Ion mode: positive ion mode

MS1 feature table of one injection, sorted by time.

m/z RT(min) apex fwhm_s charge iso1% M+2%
694.383 10.69 2.3e1 5 - - -
595.277 10.69 6.1e0 4 - - -
354.274 10.70 1.6e1 7 - - -
113.016 10.70 1.5e1 8 - - -
159.964 10.70 1.1e1 4 - - -
394.108 10.70 3.0e0 6 - - -
306.902 10.71 5.1e0 4 - - -
143.961 10.71 2.1e1 6 - - -
149.952 10.71 5.1e0 4 - - -
368.140 10.71 5.1e0 4 - - -
144.982 10.72 5.1e0 5 - - -
130.967 10.73 3.6e1 39 - - -
184.988 10.73 2.5e1 4 - - -
113.015 10.74 1.5e1 12 - - -
117.963 10.74 1.1e1 3 - - -
101.506 10.74 4.1e0 5 - - -
140.998 10.76 1.7e1 11 - - -
477.284 10.76 1.2e1 5 - - -
114.010 10.76 3.0e0 4 - - -
242.889 10.77 7.1e0 7 - - -
497.346 10.77 3.0e0 7 - - -
575.711 10.77 3.0e0 4 - - -
595.277 10.78 1.0e1 5 - - -
130.011 10.78 8.1e0 5 - - -
367.147 10.79 1.1e1 4 - - -
113.518 10.79 4.1e0 4 - - -
114.978 10.80 7.1e0 5 - - -
101.002 10.80 6.4e0 4 - - -
124.961 10.80 6.1e0 3 - - -
111.522 10.81 2.7e1 17 - - -
577.281 10.82 1.4e1 3 - - -
101.075 10.82 8.1e0 5 - - -
147.965 10.82 5.1e0 4 - - -
112.730 10.82 3.0e0 3 - - -
101.010 10.83 8.9e0 2 - - -
115.962 10.84 2.6e1 5 - - -
476.284 10.85 4.2e1 4 - - -
131.971 10.85 7.1e0 4 - - -
111.982 10.86 1.6e1 6 - - -
112.518 10.87 2.0e1 8 - - -
110.018 10.87 3.4e1 32 - - -
115.966 10.87 2.5e1 5 - - -
112.962 10.88 1.5e1 7 - - -
101.964 10.88 3.0e0 3 - - -
159.970 10.90 1.8e1 6 - - -
171.994 10.90 1.5e1 5 - - -
153.986 10.90 1.2e1 3 - - -
100.017 10.90 9.1e0 5 - - -
143.959 10.91 2.8e1 21 - - -
182.971 10.91 1.9e1 5 - - -
102.130 10.91 7.1e0 6 - - -
147.958 10.92 5.1e0 6 - - -
243.884 10.93 1.1e1 6 - - -
259.198 10.93 6.1e0 6 - - -
125.961 10.93 5.1e0 5 - - -
101.507 10.93 5.1e0 3 - - -
143.964 10.93 2.2e1 4 - - -
144.992 10.93 7.1e0 7 - - -
258.887 10.94 1.7e1 3 - - -
140.991 10.94 1.5e1 5 - - -
172.001 10.94 8.3e0 3 - - -
111.980 10.95 1.3e1 3 - - -
108.973 10.95 3.0e0 4 - - -
505.258 10.97 3.6e1 7 - - -
137.960 10.97 5.1e0 5 - - -
161.973 10.98 3.0e0 3 - - -
506.253 10.99 1.1e1 5 - - -
184.984 11.00 3.3e1 8 - - -
558.168 11.00 1.8e1 3 - - -
561.179 11.00 1.0e1 3 - - -
236.942 11.00 6.1e0 8 - - -
156.986 11.01 1.0e1 3 - - -
137.972 11.01 5.1e0 5 - - -
114.016 11.01 4.1e0 6 - - -
140.997 11.02 2.1e1 8 - - -
130.006 11.02 7.1e0 5 - - -
337.267 11.02 6.1e0 4 - - -
600.201 11.02 4.1e0 5 - - -
505.269 11.04 2.6e1 5 - - -
182.973 11.04 2.4e1 3 - - -
494.337 11.04 1.3e1 3 - - -
241.890 11.04 2.4e1 4 - - -
278.224 11.04 1.4e1 4 - - -
112.087 11.04 4.1e0 4 - - -
259.211 11.04 4.1e0 4 - - -
112.517 11.06 1.4e1 7 - - -
100.010 11.06 1.1e1 3 - - -
139.987 11.07 2.9e1 5 - - -
169.982 11.07 1.2e1 10 - - -
337.273 11.07 1.1e1 6 - - -
108.018 11.07 3.0e0 6 - - -
163.990 11.07 3.0e0 4 - - -
142.961 11.08 7.2e0 5 - - -
479.300 11.09 3.2e1 5 1 28 -
633.190 11.09 1.9e1 4 - - -
579.277 11.09 3.8e1 5 - - -
111.460 11.09 5.1e0 5 - - -
108.018 11.09 3.0e0 6 - - -
595.280 11.10 5.1e0 5 - - -
115.966 11.11 2.6e1 26 - - -
115.961 11.12 1.8e1 4 - - -
110.519 11.12 6.1e0 9 - - -
506.246 11.12 5.1e0 6 - - -
110.020 11.13 3.8e1 34 - - -
487.244 11.13 1.8e1 8 - - -
102.130 11.13 7.1e0 6 - - -
282.912 11.13 6.1e0 7 - - -
313.911 11.13 5.1e0 6 - - -
479.293 11.14 2.2e1 3 - - -
117.961 11.14 1.5e1 4 - - -
169.978 11.14 1.3e1 4 - - -
243.889 11.14 1.1e1 6 - - -
127.971 11.14 8.1e0 3 - - -
139.990 11.14 4.0e1 27 - - -
111.521 11.14 2.7e1 9 - - -
633.207 11.14 1.7e1 5 - - -
145.952 11.14 1.2e1 7 - - -
154.986 11.15 1.8e1 4 - - -
114.008 11.15 5.1e0 7 - - -
102.126 11.15 4.1e0 4 - - -
101.014 11.16 1.1e1 2 - - -
288.621 11.16 7.1e0 3 - - -
580.282 11.17 2.2e1 5 - - -
487.255 11.17 1.6e1 3 - - -
452.239 11.17 1.6e1 6 - - -
114.975 11.17 6.5e0 4 - - -
111.698 11.18 3.0e0 6 - - -
154.992 11.19 2.2e1 5 - - -
334.247 11.19 1.8e1 4 - - -
125.966 11.19 7.1e0 5 - - -
532.348 11.19 7.1e0 4 - - -
114.077 11.19 4.1e0 5 - - -
101.509 11.20 9.1e0 7 - - -
568.223 11.21 7.1e0 3 - - -
353.268 11.22 2.3e1 6 - - -
101.079 11.22 9.3e0 6 - - -
144.981 11.22 8.5e0 6 - - -
102.032 11.22 4.1e0 3 - - -
140.992 11.23 1.8e1 4 - - -
169.986 11.23 1.1e1 4 - - -
178.989 11.23 5.1e0 4 - - -
101.071 11.24 1.1e1 14 - - -
201.004 11.24 3.0e0 5 - - -
353.275 11.25 2.4e1 8 - - -
391.288 11.25 6.1e0 3 - - -
114.018 11.26 7.5e0 4 - - -
403.156 11.27 5.1e0 4 - - -
111.520 11.28 2.7e1 14 - - -
243.886 11.28 1.0e1 3 - - -
488.260 11.29 2.9e1 8 - - -
507.266 11.29 1.7e1 3 - - -
130.968 11.30 3.0e1 17 - - -
334.254 11.30 2.7e1 6 - - -
561.167 11.31 2.7e1 4 - - -
114.972 11.31 5.3e0 4 - - -
128.956 11.32 3.3e1 8 - - -
489.253 11.33 2.3e1 3 - - -
140.992 11.33 1.8e1 4 - - -
159.962 11.33 9.1e0 6 - - -
271.084 11.33 5.1e0 3 - - -
508.276 11.34 1.3e1 3 - - -
130.010 11.34 9.3e0 4 - - -
471.222 11.34 9.1e0 4 - - -
144.987 11.34 8.5e0 7 - - -
101.008 11.34 7.1e0 3 - - -
100.009 11.35 1.5e1 4 - - -
366.360 11.35 1.1e1 2 - - -
558.157 11.36 1.9e1 5 - - -
117.959 11.36 1.0e1 4 - - -
113.014 11.36 2.4e1 15 - - -
101.068 11.36 8.1e0 3 - - -
182.975 11.37 3.4e1 10 - - -
128.951 11.37 2.4e1 5 - - -
412.213 11.37 1.4e1 4 - - -
223.988 11.37 1.2e1 4 - - -
117.947 11.37 7.1e0 4 - - -
489.250 11.38 1.3e1 3 - - -
619.267 11.38 1.2e1 3 - - -
637.191 11.40 1.3e1 8 - - -
138.971 11.40 5.1e0 6 - - -
635.208 11.41 1.9e1 12 - - -
165.981 11.41 1.3e1 4 - - -
145.930 11.41 9.7e0 3 - - -
110.520 11.41 7.3e0 9 - - -
453.241 11.41 6.1e0 6 - - -
287.626 11.42 1.6e1 6 - - -
112.520 11.42 2.0e1 17 - - -
596.313 11.42 1.2e1 6 - - -
101.507 11.43 8.3e0 6 - - -
353.275 11.44 4.0e1 6 - - -
128.955 11.44 3.2e1 10 - - -
412.213 11.44 1.4e1 4 - - -
532.358 11.44 1.2e1 6 - - -
142.996 11.44 7.1e0 4 - - -
129.957 11.44 7.1e0 3 - - -
130.970 11.45 2.7e1 3 - - -
337.278 11.45 2.6e1 5 - - -
182.990 11.45 1.9e1 6 - - -
115.963 11.45 1.7e1 3 - - -
471.144 11.45 9.1e0 4 - - -
259.196 11.45 9.1e0 5 - - -
452.244 11.46 2.0e1 5 - - -
537.301 11.46 1.4e1 7 - - -
601.269 11.47 8.3e0 6 - - -
300.988 11.47 4.1e0 4 - - -
101.010 11.47 8.1e0 5 - - -
140.997 11.49 2.2e1 7 - - -
158.003 11.49 1.5e1 8 - - -
334.244 11.49 8.1e0 2 - - -
337.276 11.51 4.1e1 5 - - -
597.313 11.51 2.2e1 4 - - -
469.246 11.52 2.1e1 6 - - -
111.984 11.53 1.8e1 7 - - -
110.519 11.54 9.1e0 7 - - -
163.995 11.54 6.1e0 4 - - -
182.194 11.54 4.1e0 5 - - -
337.269 11.55 2.9e1 5 - - -
169.979 11.55 1.0e1 7 - - -
101.503 11.55 6.7e0 9 - - -
145.928 11.56 6.1e0 9 - - -
561.176 11.57 1.3e1 4 - - -
143.963 11.58 2.8e1 5 - - -
282.905 11.58 9.1e0 4 - - -
130.968 11.58 2.3e1 13 - - -
113.017 11.58 1.8e1 10 - - -
111.522 11.59 3.3e1 14 - - -
142.991 11.59 1.3e1 3 - - -
479.302 11.60 3.5e1 7 - - -
147.962 11.60 9.1e0 4 - - -
469.238 11.61 3.1e1 4 - - -
165.987 11.61 1.3e1 3 - - -
169.979 11.61 1.0e1 7 - - -
102.130 11.61 6.1e0 4 - - -
115.968 11.62 2.2e1 14 - - -
164.001 11.62 6.1e0 3 - - -
427.113 11.62 3.0e0 4 - - -
527.232 11.63 1.1e1 5 - - -
275.885 11.63 4.1e0 3 - - -
559.168 11.64 1.1e1 4 - - -
279.231 11.64 3.5e1 4 - - -
100.956 11.65 5.1e0 3 - - -
111.729 11.65 4.1e0 6 - - -
507.266 11.66 2.3e1 7 - - -
489.263 11.66 1.7e1 8 - - -
100.016 11.66 1.3e1 4 - - -
112.144 11.66 3.0e0 5 - - -
184.987 11.67 3.9e1 31 - - -
597.301 11.68 1.3e1 5 - - -
149.990 11.68 3.0e0 4 - - -
140.960 11.69 1.3e1 4 - - -
337.277 11.70 1.2e1 6 - - -
114.972 11.71 6.4e0 7 - - -
338.300 11.71 4.1e0 5 - - -
149.027 11.71 3.0e0 4 - - -
101.074 11.72 1.6e1 5 - - -
111.984 11.72 1.3e1 3 - - -
155.964 11.72 8.1e0 2 - - -
100.011 11.72 8.0e0 5 - - -
619.270 11.72 7.1e0 7 - - -
111.120 11.72 3.0e0 5 - - -
146.985 11.74 4.0e0 4 - - -
579.283 11.75 1.6e1 4 - - -
102.131 11.76 7.1e0 3 - - -
126.960 11.77 7.1e0 4 - - -
102.512 11.77 6.1e0 3 - - -
274.847 11.79 6.1e0 5 - - -
415.293 11.79 5.1e0 4 - - -
167.983 11.80 6.1e0 5 - - -
282.915 11.80 7.9e0 8 - - -
101.016 11.80 7.1e0 5 - - -
204.966 11.80 4.1e0 5 - - -
130.967 11.81 2.6e1 10 - - -
101.507 11.81 8.1e0 12 - - -
185.988 11.81 3.0e0 3 - - -
111.520 11.82 3.5e1 17 - - -
112.518 11.82 2.5e1 20 - - -
366.390 11.82 7.1e0 4 - - -
112.968 11.83 8.6e0 5 - - -
100.012 11.84 1.4e1 6 - - -
241.887 11.85 3.2e1 6 - - -
101.069 11.85 9.1e0 4 - - -
109.027 11.85 6.1e0 4 - - -
103.957 11.85 4.1e0 8 - - -
156.990 11.86 1.4e1 6 - - -
137.970 11.86 1.1e1 6 - - -
167.989 11.86 5.1e0 4 - - -
572.451 11.86 1.2e1 6 - - -
112.972 11.86 1.1e1 4 - - -
499.409 11.86 5.1e0 4 - - -
250.861 11.86 4.1e0 4 - - -
467.365 11.87 9.1e0 4 - - -
114.019 11.87 6.1e0 4 - - -
100.962 11.87 5.1e0 5 - - -
151.964 11.87 4.1e0 4 - - -
113.019 11.88 2.2e1 8 - - -
112.517 11.88 2.0e1 6 - - -
179.993 11.88 3.0e0 4 - - -
528.409 11.89 3.1e1 4 - - -
115.966 11.89 3.0e1 11 - - -
243.887 11.89 1.6e1 7 - - -
165.988 11.90 1.3e1 6 - - -
169.985 11.90 8.1e0 5 - - -
180.966 11.90 3.0e0 5 - - -
577.404 11.91 6.1e0 5 - - -
126.967 11.91 5.1e0 4 - - -
158.004 11.91 1.1e1 7 - - -
101.008 11.91 7.1e0 10 - - -
499.388 11.91 5.9e0 4 - - -
533.387 11.92 1.3e1 3 - - -
109.519 11.92 6.1e0 3 - - -
114.014 11.92 6.1e0 4 - - -
579.295 11.93 1.7e1 6 - - -
101.071 11.94 1.4e1 3 - - -
203.008 11.94 5.1e0 4 - - -
149.025 11.94 4.1e0 5 - - -
137.974 11.95 8.1e0 3 - - -
313.238 11.96 2.6e1 6 - - -
112.521 11.96 1.8e1 10 - - -
169.979 11.96 1.2e1 6 - - -
153.991 11.96 8.5e0 4 - - -
113.518 11.96 5.1e0 3 - - -
498.404 11.97 2.1e1 3 - - -
195.996 11.97 4.9e0 6 - - -
127.961 11.97 3.0e0 4 - - -
111.522 11.97 3.1e1 6 - - -
393.331 11.97 1.3e1 6 - - -
110.521 11.97 9.1e0 10 - - -
471.264 11.97 5.1e0 4 - - -
171.989 11.97 4.9e0 5 - - -
445.311 11.98 3.7e1 3 - - -
423.337 11.98 2.7e1 9 - - -
415.318 11.98 2.3e1 5 - - -
460.338 11.98 5.1e0 5 - - -
254.925 11.98 4.1e0 7 - - -
112.957 11.99 1.1e1 7 - - -
144.987 11.99 1.0e1 9 - - -
556.430 11.99 3.5e0 9 - - -
560.187 11.99 3.0e0 4 - - -
424.371 12.00 3.0e1 4 - - -
131.532 12.00 4.1e0 3 - - -
100.014 12.01 1.6e1 9 - - -
426.349 12.01 5.1e0 3 - - -
113.016 12.02 2.4e1 23 - - -
393.324 12.02 1.7e1 5 - - -
302.912 12.02 5.1e0 5 - - -
241.890 12.02 2.5e1 10 - - -
349.301 12.02 1.5e1 4 - - -
138.981 12.02 7.1e0 5 - - -
151.985 12.02 4.1e0 6 - - -
182.972 12.03 3.0e1 4 - - -
467.353 12.03 1.6e1 4 - - -
223.988 12.03 1.4e1 5 - - -
145.952 12.03 1.4e1 4 - - -
258.890 12.03 7.1e0 7 - - -
314.244 12.03 4.1e0 4 - - -
454.292 12.04 2.8e1 5 - - -
579.294 12.04 1.3e1 3 - - -
156.984 12.04 1.3e1 5 - - -
204.966 12.04 4.1e0 4 - - -
158.007 12.05 1.4e1 4 - - -
169.983 12.05 7.1e0 3 - - -
371.276 12.06 2.1e1 5 - - -
497.353 12.07 4.1e1 5 - - -
128.953 12.07 2.9e1 8 - - -
415.310 12.07 2.8e1 3 - - -
282.912 12.07 1.2e1 4 - - -
381.341 12.07 1.1e1 5 - - -
137.962 12.07 9.1e0 6 - - -
442.369 12.07 5.1e0 6 - - -
115.969 12.08 2.1e1 9 - - -
101.012 12.08 8.1e0 12 - - -
305.272 12.08 1.4e1 4 - - -
245.869 12.08 7.1e0 5 - - -
258.890 12.08 7.1e0 7 - - -
109.526 12.08 5.1e0 6 - - -
467.365 12.09 1.2e1 4 - - -
153.956 12.10 9.1e0 4 - - -
109.020 12.10 4.1e0 5 - - -
199.985 12.10 4.1e0 3 - - -
542.430 12.11 1.0e1 12 - - -
112.955 12.12 7.1e0 5 - - -
498.392 12.13 2.2e1 5 - - -
101.074 12.13 1.5e1 9 - - -
524.422 12.13 4.1e0 5 - - -
114.972 12.13 1.4e1 3 - - -
108.961 12.13 6.0e0 5 - - -
196.001 12.13 5.1e0 7 - - -
186.969 12.14 3.9e1 5 - - -
140.994 12.14 3.0e1 8 - - -
313.235 12.14 1.8e1 6 - - -
393.319 12.14 1.5e1 4 - - -
367.330 12.14 8.6e0 5 - - -
572.433 12.14 8.1e0 4 - - -
182.962 12.16 3.2e1 5 - - -
528.415 12.16 1.4e1 4 - - -
111.979 12.16 1.2e1 5 - - -
446.333 12.16 9.1e0 3 - - -
114.017 12.16 7.1e0 7 - - -
441.367 12.17 1.6e1 9 - - -
102.508 12.19 6.1e0 5 - - -
